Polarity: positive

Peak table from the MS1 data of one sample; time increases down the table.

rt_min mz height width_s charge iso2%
6.31 115.972 1.5e1 6 - -
6.31 428.121 1.0e1 4 - -
6.32 431.121 4.0e1 3 - -
6.32 161.134 2.9e1 5 - -
6.32 399.178 6.7e1 3 - -
6.32 179.143 5.2e1 4 - -
6.33 112.020 2.5e1 10 - -
6.33 613.114 2.4e1 4 - -
6.33 283.237 1.8e1 5 - -
6.34 669.135 6.5e1 4 - -
6.34 257.221 2.5e1 3 - -
6.34 111.989 2.5e1 18 - -
6.34 169.976 1.9e1 4 - -
6.35 171.994 1.7e1 7 - -
6.35 156.965 1.1e1 5 - -
6.36 447.194 3.5e1 5 - -
6.36 457.091 2.6e1 4 - -
6.36 143.039 1.1e1 7 - -
6.37 442.243 4.7e1 5 - -
6.37 295.091 1.1e1 3 - -
6.37 111.526 9.1e0 4 - -
6.38 478.118 4.3e1 4 - -
6.38 442.235 4.2e1 4 - -
6.38 156.970 1.7e1 6 - -
6.39 605.247 1.7e1 3 - -
6.39 881.090 1.0e1 2 - -
6.39 834.075 1.0e1 3 - -
6.40 547.257 5.7e1 3 - -
6.40 810.217 5.0e1 3 - -
6.40 155.001 1.7e1 3 - -
6.40 765.155 1.1e1 3 - -
6.41 556.123 3.6e1 5 - -
6.41 112.019 2.5e1 3 - -
6.41 115.968 1.7e1 6 - -
6.42 177.057 3.1e1 5 - -
6.42 600.303 2.4e1 4 - -
6.42 110.024 2.1e1 23 - -
6.43 331.074 1.1e1 3 - -
6.46 154.992 1.6e1 4 - -
6.46 269.137 1.4e1 4 - -
6.46 100.511 1.2e1 3 - -
6.46 114.976 1.0e1 11 - -
6.48 102.021 1.8e1 8 - -
6.49 111.989 2.7e1 8 - -
6.50 141.961 4.1e1 3 - -
6.50 115.970 1.7e1 13 - -
6.50 241.874 1.5e1 3 - -
6.50 141.090 9.1e0 3 - -
6.52 139.990 1.1e1 4 - -
6.54 186.955 4.7e1 9 - -
6.54 145.931 1.1e1 8 - -
6.54 100.516 9.1e0 4 - -
6.56 130.011 2.0e1 11 - -
6.56 112.521 9.1e0 6 - -
6.60 770.296 1.3e1 4 - -
6.60 182.971 1.2e1 4 - -
6.61 513.277 2.1e1 3 - -
6.61 711.300 1.5e1 6 - -
6.62 549.274 5.8e1 4 - -
6.62 128.956 5.7e1 47 - -
6.62 315.221 5.4e1 5 - -
6.63 112.021 3.1e1 24 - -
6.64 100.514 1.2e1 10 - -
6.65 102.016 1.9e1 4 - -
6.65 159.961 1.3e1 6 - -
6.65 117.938 1.1e1 5 - -
6.67 139.996 1.1e1 7 - -
6.71 169.980 1.7e1 10 - -
6.73 113.969 6.0e1 34 - -
6.75 111.988 2.4e1 5 - -
6.76 154.990 1.2e1 3 - -
6.76 143.962 1.1e1 6 - -
6.78 139.985 1.4e1 3 - -
6.78 156.981 1.1e1 6 - -
6.79 141.964 4.4e1 21 - -
6.79 112.960 1.2e1 6 - -
6.80 236.934 1.2e1 4 - -
6.80 171.993 1.2e1 6 - -
6.87 143.966 1.3e1 8 - -
6.88 169.977 2.4e1 4 - -
6.88 154.995 1.4e1 8 - -
6.88 112.963 1.2e1 7 - -
6.91 139.982 1.0e1 4 - -
6.92 145.933 1.2e1 6 - -
6.93 128.956 5.6e1 15 - -
6.94 241.879 1.4e1 8 - -
6.95 130.012 1.9e1 8 - -
6.95 182.964 1.1e1 5 - -
6.96 169.982 1.7e1 5 - -
6.97 100.514 1.7e1 6 - -
6.97 114.976 1.2e1 4 - -
6.98 631.087 1.2e1 5 - -
6.98 139.991 2.1e1 4 - -
6.99 491.103 1.2e1 3 - -
6.99 117.941 1.0e1 4 - -
7.00 557.126 3.5e1 5 - -
7.01 497.109 6.0e1 4 - -
7.01 186.957 4.4e1 17 - -
7.02 143.961 1.2e1 4 - -
7.03 145.936 1.4e1 5 - -
